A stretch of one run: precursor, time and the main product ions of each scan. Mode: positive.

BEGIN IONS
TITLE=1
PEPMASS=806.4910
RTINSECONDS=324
89.0536 7
97.0938 4
102.0637 8
124.0779 4
133.0824 4
177.1064 10
210.1292 4
221.1331 7
232.1275 7
243.1423 4
254.1396 4
265.1599 5
283.1776 4
298.1750 5
307.1534 4
337.1018 4
379.1161 4
443.3493 4
609.3167 4
752.6346 5
778.4397 5
794.9807 4
800.7274 4
802.5217 8
803.5027 12
803.5356 12
804.5048 7
804.7584 13
806.4884 100
END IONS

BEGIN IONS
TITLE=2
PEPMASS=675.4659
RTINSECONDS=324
97.0967 1
107.0704 1
146.0908 1
150.0896 1
166.0850 3
279.8351 1
337.1047 8
353.0597 1
355.0689 1
365.1358 13
365.2414 2
366.1472 2
370.2042 1
377.2213 1
399.9958 1
425.3216 1
479.2414 1
512.4167 1
551.3253 1
598.4362 1
641.5883 1
655.9623 1
671.7986 1
672.3790 1
672.4672 3
672.9389 1
673.4003 2
673.4680 4
673.5201 2
675.4651 100
END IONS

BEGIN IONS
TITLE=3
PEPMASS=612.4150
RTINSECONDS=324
80.0460 3
83.0798 4
87.0368 4
89.0530 9
117.0879 4
124.0734 5
133.0777 5
146.0909 4
173.1132 4
177.1099 3
179.0852 3
186.1262 3
199.0947 5
212.7999 4
215.1416 4
216.1439 3
235.7932 3
283.1646 3
283.2630 24
284.2618 4
296.2283 3
319.1907 3
412.3568 3
417.2436 4
473.3554 5
505.2777 3
535.3105 5
538.3067 7
552.0938 3
597.0111 4
609.3953 5
609.4452 8
609.8401 3
610.3511 3
610.4682 6
612.4139 100
END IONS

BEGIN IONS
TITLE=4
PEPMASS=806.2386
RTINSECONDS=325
87.0381 5
133.0804 11
166.0879 6
175.0923 7
177.1101 8
220.7859 6
221.1352 5
253.1354 8
314.2512 6
333.1880 5
337.1031 10
358.2711 6
365.1378 8
424.8090 6
449.3215 6
463.3213 8
533.2512 5
633.4073 5
737.6140 7
750.7715 6
766.5070 5
773.2209 7
775.5150 5
794.1456 5
802.5510 7
803.2070 6
803.5121 20
804.0057 5
804.3774 5
804.5143 12
804.6396 7
806.2410 100
END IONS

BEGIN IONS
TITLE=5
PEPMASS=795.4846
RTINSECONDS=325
133.0822 12
144.0728 7
151.0981 5
221.1387 5
222.1313 5
279.8186 5
309.1738 8
337.1071 16
353.2245 6
365.1326 8
435.2116 6
563.5797 5
784.0014 6
784.4767 7
784.8785 6
788.9860 7
789.4794 7
791.5221 13
791.5635 8
792.4848 11
792.5366 7
793.5378 8
793.7408 13
795.4833 100
END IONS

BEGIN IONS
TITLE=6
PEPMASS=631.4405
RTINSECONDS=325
88.0488 1
89.0553 2
115.0794 1
149.0562 2
166.0913 1
177.1054 1
221.1076 1
244.1549 1
273.1609 1
296.1899 1
317.1983 2
319.1504 2
319.2238 2
335.2247 4
336.2243 1
336.2533 1
337.2372 2
351.2088 1
369.1916 1
377.2025 1
393.2549 1
404.6764 1
440.9017 2
543.1592 1
585.3438 1
616.3558 2
623.5855 1
628.3950 3
628.4441 5
629.3621 3
629.4412 18
629.4973 2
631.4395 100
END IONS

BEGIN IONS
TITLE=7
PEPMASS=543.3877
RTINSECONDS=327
111.1137 2
147.1099 2
153.0866 1
159.0679 1
163.0705 1
213.0428 1
218.1713 1
228.0811 1
229.1615 1
232.1304 1
245.1473 1
261.1450 1
271.0760 1
294.2071 1
307.1644 1
310.2724 1
317.1540 1
337.1172 1
345.2921 1
349.2715 1
371.7272 1
399.3038 1
445.4245 1
447.3435 1
465.3180 1
495.3058 1
499.3521 1
500.3135 1
507.3563 1
525.3655 1
540.4028 5
540.6262 1
541.2720 1
541.3492 4
541.3952 7
543.3883 100
END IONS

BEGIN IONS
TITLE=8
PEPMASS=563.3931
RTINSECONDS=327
109.0612 3
124.0466 7
165.0869 32
166.0861 5
177.1110 4
180.0692 5
199.1340 4
207.0987 14
207.1333 100
208.1180 8
208.1385 17
221.0887 4
228.1558 4
249.1458 10
251.1260 20
266.1494 12
267.1585 35
268.1587 9
298.1386 27
299.1480 4
309.2861 6
319.2212 4
336.2180 4
337.2215 4
355.2783 4
395.2390 10
396.2286 3
409.2611 7
547.4374 7
560.1827 3
560.3402 4
560.4213 40
561.3706 9
561.4122 12
561.8682 3
563.3911 75
END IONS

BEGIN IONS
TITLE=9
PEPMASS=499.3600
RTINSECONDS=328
87.0749 2
109.1008 1
139.1479 1
160.1186 1
165.0834 1
170.9958 1
171.0956 2
189.1133 2
201.1234 1
215.0949 1
221.1181 1
221.2253 1
227.1090 2
245.1374 3
246.1378 2
263.2259 1
278.0143 2
280.2199 1
285.0156 1
289.2151 1
295.2294 1
302.2598 1
307.2198 2
313.2688 3
327.1825 1
338.0998 1
419.1782 1
425.2451 1
439.3566 1
481.3271 1
483.3755 2
485.3835 2
497.2841 3
497.3315 3
497.3807 4
499.3598 100
END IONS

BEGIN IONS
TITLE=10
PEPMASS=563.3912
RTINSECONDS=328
89.0520 3
101.0580 4
124.0419 6
165.0844 10
177.1692 3
206.1284 4
207.0968 20
207.1346 99
208.1358 13
225.2209 4
249.1460 15
251.1269 20
265.1404 8
266.1515 15
267.1570 29
268.1571 7
281.1348 4
298.1375 31
365.2754 6
395.2392 7
404.2481 3
409.2576 9
559.4135 7
560.4221 100
560.8906 3
561.4251 43
563.3905 41
END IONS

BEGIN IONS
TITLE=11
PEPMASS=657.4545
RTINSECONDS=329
134.0591 1
143.0817 1
163.0715 1
175.1306 1
181.0803 1
232.1300 1
245.1387 1
249.1424 1
267.1722 1
277.2092 1
284.2654 1
287.6867 1
312.2483 1
315.1388 1
338.2747 1
350.2190 1
375.1871 1
401.7177 1
407.1980 1
476.3382 1
482.3137 1
484.3805 1
503.3222 1
524.3427 1
531.2963 1
579.3204 1
582.8029 1
596.4081 1
599.1271 1
619.4579 1
653.9253 1
654.4310 1
654.4658 2
655.4599 2
655.9416 1
657.4536 100
END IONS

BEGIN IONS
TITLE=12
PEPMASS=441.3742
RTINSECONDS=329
95.0811 11
109.0973 9
121.0977 11
123.1133 10
135.1142 8
149.1308 11
159.1156 7
173.1321 8
179.1776 7
187.1435 8
189.1636 10
191.1782 9
201.1543 9
205.1562 13
205.1915 12
206.1985 10
217.1571 6
217.1916 11
219.1770 17
219.2113 12
220.1771 6
231.1703 7
235.1683 13
245.1845 7
281.2228 8
313.2466 9
327.2660 11
345.2817 11
405.3512 35
406.3582 9
423.3620 100
424.3653 22
425.3456 8
425.3723 10
439.3535 21
441.3770 66
END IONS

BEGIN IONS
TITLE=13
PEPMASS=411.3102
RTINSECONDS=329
100.1087 3
130.0711 4
135.0761 3
147.1175 7
149.0564 6
151.1491 3
157.1555 3
161.0893 3
163.1510 5
167.0783 3
171.1126 3
177.1177 6
187.1489 3
189.1025 4
189.1235 3
191.1077 5
191.1806 3
192.1114 3
195.1368 3
202.1669 4
227.1693 3
251.1821 3
271.2466 6
297.2209 3
323.2848 4
324.2793 4
333.3108 3
352.3965 3
355.1723 3
391.3140 3
393.3451 4
395.2991 3
409.2060 4
409.2898 6
409.3267 4
411.3101 100
END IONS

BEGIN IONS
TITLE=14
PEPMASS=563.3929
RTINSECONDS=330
124.0427 5
129.0890 3
165.0853 14
207.0999 8
207.1348 100
208.1022 5
208.1371 14
245.1381 4
247.2394 5
249.1495 13
251.1223 24
265.2525 16
266.1484 13
267.1586 34
268.1579 3
283.1633 3
283.2584 10
298.1378 29
299.1496 5
309.2701 5
319.2217 4
337.2351 7
395.2413 5
409.2491 6
560.3738 3
560.4136 8
561.3710 8
561.4094 10
563.3937 46
END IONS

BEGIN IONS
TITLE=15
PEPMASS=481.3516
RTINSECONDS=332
83.0813 1
85.0613 1
136.9929 1
146.0786 1
153.0896 1
161.1303 1
164.9116 1
177.1052 1
181.0865 1
189.1089 1
195.0861 1
196.1001 1
213.1088 1
239.2389 1
241.0359 1
250.1539 1
275.2018 1
309.1185 1
311.2895 1
373.2737 1
379.2471 1
391.2261 1
396.3336 1
397.3667 1
422.3156 1
425.3654 1
445.3624 1
453.0741 1
460.3479 1
462.3878 1
465.3679 1
478.3538 2
479.2969 1
479.3521 2
479.3866 1
481.3511 100
END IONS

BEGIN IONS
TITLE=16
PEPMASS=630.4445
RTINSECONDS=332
117.0882 57
118.0903 29
127.1128 21
157.0997 25
157.1235 25
175.1320 60
186.1202 100
215.1432 98
233.1728 45
244.1667 39
273.1901 75
291.1971 19
332.2118 18
371.2363 21
425.3757 28
439.3656 24
447.2918 27
505.3312 31
563.3980 19
621.4188 36
625.3791 24
627.4102 53
627.4484 63
628.3875 25
628.4221 28
628.4561 23
628.4877 26
630.4515 45
END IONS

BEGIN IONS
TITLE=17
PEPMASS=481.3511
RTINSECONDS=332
121.1070 1
125.0939 1
137.0943 3
151.0952 2
151.1400 2
158.1066 1
178.1217 1
189.1123 2
209.1085 1
211.0876 1
239.1664 2
240.1931 2
241.2489 1
247.1323 1
251.1183 2
253.0143 1
261.1461 1
273.1924 1
313.2751 3
328.1096 1
334.2372 1
363.0872 1
366.1767 1
397.3445 1
414.9144 1
419.3070 1
439.8426 1
445.3211 1
458.2821 1
461.3459 1
463.2677 1
463.3247 1
478.2511 2
478.3342 2
479.3299 6
481.3520 100
END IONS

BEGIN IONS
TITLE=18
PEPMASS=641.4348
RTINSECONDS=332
87.0441 2
126.0650 2
166.0905 1
186.1209 2
215.1408 1
229.1280 2
300.2637 2
301.1827 2
321.2093 2
325.2064 4
333.2248 2
337.1036 2
337.2088 1
348.2014 1
349.2085 2
369.2551 2
391.3069 2
426.2194 2
429.3199 2
476.1524 2
483.3599 3
520.4291 2
537.8912 1
562.3898 1
623.4479 2
638.4368 4
638.4987 2
638.5475 2
638.6022 1
639.3447 3
639.4222 3
639.4567 3
639.7665 2
639.8577 1
641.4362 100
END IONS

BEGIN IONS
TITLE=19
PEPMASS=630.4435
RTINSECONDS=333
81.0257 10
99.0758 14
101.0920 10
115.0702 16
117.0875 70
157.0997 30
175.1335 34
186.1220 83
206.1346 19
215.1422 100
233.1762 49
264.1837 11
273.1892 23
292.2163 11
302.2066 14
313.1945 17
319.2222 11
331.2250 14
389.2435 10
407.3895 10
425.3785 18
443.3552 18
447.3002 35
491.3780 11
539.0342 13
563.3752 13
611.0975 10
627.3703 13
627.4460 38
628.4471 41
630.4503 19
END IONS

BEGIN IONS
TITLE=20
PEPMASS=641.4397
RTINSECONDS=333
117.0877 3
123.0747 2
137.0062 3
165.1262 2
177.1227 2
219.2136 3
227.1026 2
227.1230 2
258.0713 2
267.1102 2
268.1780 2
305.1755 2
306.2893 2
319.1558 2
325.2025 6
327.2102 2
337.1054 4
347.2473 2
387.2517 2
421.2992 2
427.3173 2
445.4939 2
447.3329 2
483.3768 3
505.3423 2
570.9882 2
597.4503 2
625.4131 2
637.9013 2
638.3874 5
638.4762 3
638.5095 4
638.9366 2
639.4605 5
639.5097 3
641.4376 100
END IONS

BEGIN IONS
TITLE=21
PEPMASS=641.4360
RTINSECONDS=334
115.0762 3
117.0865 7
147.1256 3
149.0614 4
195.1724 3
209.1324 3
217.0997 5
233.1645 4
313.2750 4
317.1736 4
325.1897 8
331.2314 4
337.1086 10
338.1316 4
352.3234 4
387.2383 6
403.2619 5
441.1922 3
445.2849 3
467.3718 6
481.3574 3
516.4656 4
538.6844 3
560.4813 4
608.4332 4
612.5233 4
622.4294 4
622.8834 4
625.5266 4
626.4370 4
638.4407 9
638.4969 5
638.9306 3
639.4564 12
639.5127 7
641.4338 100
END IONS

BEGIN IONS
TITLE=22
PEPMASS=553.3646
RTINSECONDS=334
133.0846 4
223.1418 3
550.3815 13
550.6298 100
551.3514 11
551.3904 9
551.6298 36
553.3638 57
END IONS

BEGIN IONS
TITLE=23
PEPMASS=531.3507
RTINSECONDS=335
95.0843 5
124.1131 5
128.0593 5
139.0724 5
154.1271 5
165.0620 5
177.0780 7
201.1648 5
209.0744 6
221.1156 10
228.1241 5
262.1054 5
263.2341 5
273.2173 5
283.2098 5
298.2304 5
305.2600 7
335.2327 5
349.1842 7
355.3501 5
383.1875 5
399.2609 5
419.2439 5
426.2704 5
455.3639 5
459.3089 5
461.1660 5
468.3550 6
487.7825 5
488.3722 9
497.3802 7
519.3006 5
528.3918 10
528.4529 5
529.4066 31
531.3541 100
END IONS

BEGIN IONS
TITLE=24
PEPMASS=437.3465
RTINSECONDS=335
108.0514 8
119.0586 8
119.0822 9
122.1003 10
135.1152 9
147.1198 7
159.1132 10
171.1049 7
173.1295 19
186.9127 8
189.1625 7
204.0778 9
205.1962 10
207.2133 7
215.1767 14
231.2142 11
233.1893 21
245.1471 8
245.2224 14
249.0127 8
261.1847 9
265.1939 8
269.2056 9
309.1335 8
311.2735 100
312.2739 17
365.3113 7
392.2702 7
399.2655 9
405.3916 8
409.7546 8
419.3601 11
421.3349 8
423.3237 10
435.2662 12
437.3461 88
END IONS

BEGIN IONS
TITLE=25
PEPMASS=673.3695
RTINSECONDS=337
89.0555 5
109.0998 5
137.1029 6
139.1144 9
149.0899 5
161.1293 5
200.1092 5
227.1583 6
305.2479 5
306.2556 5
311.0330 7
323.2695 5
333.2021 5
337.0901 7
338.1149 5
363.1727 7
364.3590 6
365.1408 10
375.2237 5
379.2495 6
397.0398 5
407.2061 13
437.3994 8
467.6585 5
483.3725 5
491.7964 5
519.4291 6
541.3324 7
599.3215 7
619.4683 6
669.5161 6
670.4562 61
670.6028 5
670.9529 49
671.4639 55
673.3669 100
END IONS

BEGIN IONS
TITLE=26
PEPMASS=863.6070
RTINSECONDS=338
95.0841 2
141.0896 2
144.1122 2
156.1125 2
178.1280 2
267.0903 2
337.1082 2
351.0813 2
369.2828 2
391.1951 4
393.3363 3
411.3175 2
420.2165 3
459.3018 2
495.3288 2
499.3720 2
523.3410 2
557.3602 2
593.3447 2
596.3582 2
659.4385 2
693.4583 2
721.3762 2
729.4601 2
743.5776 2
764.0111 3
846.5967 2
859.5657 5
859.6412 4
860.0298 4
860.5496 6
860.6154 4
861.5405 6
861.5849 9
861.9850 2
863.6036 100
END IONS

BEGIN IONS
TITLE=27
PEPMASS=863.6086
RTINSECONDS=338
99.0408 3
177.1095 3
221.1110 3
223.1042 3
223.1274 2
248.1799 3
276.1742 3
360.2344 2
367.1352 2
391.2870 3
397.1839 2
415.2396 2
415.3452 3
427.0337 3
461.3484 2
476.2564 2
493.3529 3
534.3948 3
547.3849 4
549.3798 2
551.3734 4
608.3130 2
670.9643 3
673.3596 2
679.2427 2
729.6373 3
772.0023 3
781.4315 3
859.1755 3
859.5632 6
860.5334 2
860.5712 3
861.4570 2
861.5673 6
862.0693 3
863.6027 100
END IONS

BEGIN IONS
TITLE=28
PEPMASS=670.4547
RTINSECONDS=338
108.0803 3
136.1154 3
179.1118 3
186.1074 3
215.1441 3
218.1075 3
221.1168 6
242.1698 4
254.1419 4
314.2530 3
399.2222 4
401.2087 3
407.3112 3
443.8269 4
448.3014 3
449.3100 3
469.3371 3
475.2791 3
496.8156 4
547.8406 3
655.8975 3
659.5015 3
666.5019 4
666.9987 4
667.0926 3
667.3773 9
667.4625 16
667.7795 19
668.0134 8
668.1196 9
668.4736 13
670.4550 100
END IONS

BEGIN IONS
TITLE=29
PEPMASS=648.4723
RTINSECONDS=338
99.0753 5
101.0916 8
108.0811 16
115.0716 5
117.0886 19
137.1035 9
166.1264 5
173.1186 3
175.1350 22
195.1498 4
233.1754 4
262.1964 4
302.1980 4
336.1836 3
337.1067 100
338.1072 13
645.4335 6
645.4780 7
645.8707 3
646.4505 4
646.4819 7
END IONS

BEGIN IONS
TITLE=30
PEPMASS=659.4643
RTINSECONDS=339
81.0242 27
99.0766 15
115.0724 25
117.0863 58
157.1008 18
157.1201 18
158.1232 13
175.1310 63
186.1198 100
206.1378 36
213.1127 13
215.1448 75
227.1333 16
233.1771 31
244.1683 53
273.1924 17
291.2229 17
305.8692 16
331.2220 16
383.2157 40
384.2163 14
389.2539 21
395.3633 17
401.2200 26
447.2918 13
467.3121 19
469.3535 32
483.3688 33
487.3212 15
639.4439 30
656.0846 37
656.4086 26
656.4749 16
656.7422 25
657.3868 16
657.4816 96
END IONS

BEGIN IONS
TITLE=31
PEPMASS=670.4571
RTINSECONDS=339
109.0918 2
157.1115 3
173.1422 2
183.7982 3
185.0638 3
215.1439 3
243.1401 3
291.2903 2
299.1568 2
346.2020 2
347.2165 2
357.2637 2
365.1377 5
367.1263 2
367.2518 3
390.2410 2
391.1914 2
423.3776 2
445.8969 2
467.7514 2
469.3269 3
508.3748 2
517.3139 2
618.1943 2
663.4385 2
666.9598 2
667.4489 5
667.5028 7
667.6498 2
667.7891 4
667.9232 2
668.1287 6
668.4570 3
668.5002 4
668.6160 2
670.4572 100
END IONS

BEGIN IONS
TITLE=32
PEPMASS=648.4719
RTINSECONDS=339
87.0391 6
99.0740 3
108.0815 13
115.0714 6
117.0881 26
137.1026 19
157.1172 4
166.1250 18
175.1309 17
195.1506 4
204.1549 14
233.1740 15
249.1433 3
250.1555 3
262.1964 5
291.1898 4
291.2270 3
337.1041 100
338.1064 8
353.2283 4
367.2668 4
425.3090 3
483.3466 5
599.4423 4
645.4335 10
645.4732 9
646.4078 5
646.4799 4
648.4741 3
END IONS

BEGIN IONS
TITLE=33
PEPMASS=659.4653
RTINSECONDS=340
99.0749 32
117.0865 65
157.1018 19
157.1226 17
175.1304 29
177.1201 15
185.1061 16
186.1251 100
206.1372 15
215.1428 69
227.1246 14
233.1715 26
244.1663 25
273.1830 30
291.2166 16
302.2098 34
331.2027 24
332.2085 25
349.2653 13
371.2289 13
389.2554 37
401.2171 20
445.2781 15
447.2865 26
448.2942 15
467.3013 28
483.3709 20
505.3382 33
563.3757 34
621.4251 16
622.4346 13
639.4398 20
656.4076 28
656.4735 15
657.4410 49
657.4929 63
END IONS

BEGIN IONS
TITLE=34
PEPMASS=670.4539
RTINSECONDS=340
81.0656 4
101.0914 2
109.0961 2
117.0856 2
133.0853 4
215.1559 2
222.1254 2
235.1323 1
235.1839 1
244.1692 1
325.2063 3
331.2003 2
360.1678 2
365.1305 2
383.1892 1
393.3118 2
616.0461 2
618.3107 2
664.4469 2
666.4186 1
666.7584 1
667.1073 1
667.2573 2
667.3828 5
667.4499 10
667.4979 7
667.8001 4
667.8763 2
667.9869 3
668.1226 7
668.4626 5
670.4543 100
END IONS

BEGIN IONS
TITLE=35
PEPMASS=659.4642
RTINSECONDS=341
81.0262 14
101.0920 18
115.0697 25
117.0877 57
157.0994 21
175.1281 14
185.1129 8
186.1207 100
215.1441 29
233.1757 14
244.1647 16
272.1797 20
273.1872 32
291.2148 7
302.2045 21
309.1775 8
331.2100 9
387.2453 15
389.2554 8
409.2567 10
429.2801 8
438.2861 8
445.2832 7
447.2867 12
467.3634 7
505.3366 14
559.3492 7
563.3745 17
621.4217 11
622.4315 9
656.4485 10
657.4730 50
END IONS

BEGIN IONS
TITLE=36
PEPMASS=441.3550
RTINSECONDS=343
121.1004 5
123.0728 3
125.1366 4
137.1232 5
141.0488 3
151.1442 3
176.1489 3
177.1586 3
191.1022 3
205.1861 3
207.1337 5
231.2150 4
235.2465 3
249.1785 3
253.1034 4
275.2426 4
281.2478 3
283.1977 3
294.2201 4
313.2950 3
315.1137 3
347.2367 3
353.3035 3
385.2376 3
395.3142 3
397.3495 5
409.3427 5
421.3090 4
421.3605 10
423.3371 7
424.3474 4
426.3588 4
427.3503 7
438.3492 22
439.3522 34
441.3562 100
END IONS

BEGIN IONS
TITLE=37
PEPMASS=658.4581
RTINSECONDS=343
99.0753 36
115.0730 19
117.0866 49
156.0948 30
173.0778 17
175.1244 18
177.1093 18
185.1179 35
186.1121 29
214.1371 44
215.1386 25
227.8070 21
243.1533 37
272.1774 48
289.2053 33
291.2083 19
301.2037 23
312.2029 20
329.1882 17
331.2263 36
344.1458 17
347.1984 16
359.2160 18
387.2326 27
389.2513 40
409.2713 18
447.2871 31
485.3033 19
496.3353 23
505.3414 21
563.3872 19
655.4304 100
655.5025 42
655.9326 91
656.4314 61
656.5494 19
END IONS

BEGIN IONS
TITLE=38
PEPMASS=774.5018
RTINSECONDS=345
133.0839 2
166.0895 1
177.1082 2
186.1225 2
209.1219 1
215.1417 1
221.1390 2
232.1246 1
247.8334 1
254.1478 1
264.1626 1
276.1507 1
337.1089 2
393.2257 1
399.3641 1
423.3447 2
437.2246 1
437.3303 1
447.3009 2
459.3250 4
460.3253 2
496.3474 1
530.3786 1
538.0421 1
612.4164 1
641.4348 1
720.5050 1
770.5378 2
770.6139 2
771.3322 1
771.4853 2
771.5356 3
771.6659 2
772.0202 5
772.5233 8
774.5007 100
END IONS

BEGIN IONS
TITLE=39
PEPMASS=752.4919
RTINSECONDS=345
117.0865 1
131.0631 1
133.0850 1
134.0845 1
139.1448 1
157.1224 1
161.1181 1
177.1111 2
191.1438 1
221.1390 1
254.1427 1
267.1730 1
272.1752 1
287.1500 1
293.1924 1
337.1160 1
407.3453 1
451.3348 1
586.4115 1
717.1217 1
719.9549 1
719.9883 1
720.5037 1
741.4910 1
749.3036 1
749.4715 1
749.5616 1
750.0069 7
750.5065 7
750.5935 1
752.4902 100
END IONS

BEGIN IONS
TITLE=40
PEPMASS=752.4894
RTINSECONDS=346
89.0555 2
97.0959 1
127.1440 1
188.1021 1
210.1210 1
231.1619 1
232.0961 1
245.1314 1
283.2654 1
310.0526 1
337.1067 3
380.2835 2
423.3667 1
509.3724 1
593.8492 1
612.3428 1
671.9298 1
708.4585 1
719.4875 1
731.5441 1
731.9436 1
741.5087 2
748.5182 1
749.4714 2
749.5454 1
750.0141 5
750.5146 4
750.5655 1
752.4893 100
END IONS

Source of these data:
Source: Homo sapiens
MS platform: maXis
Material: skin
Clinical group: healthy
Dataset: DrugMetabolism
Repository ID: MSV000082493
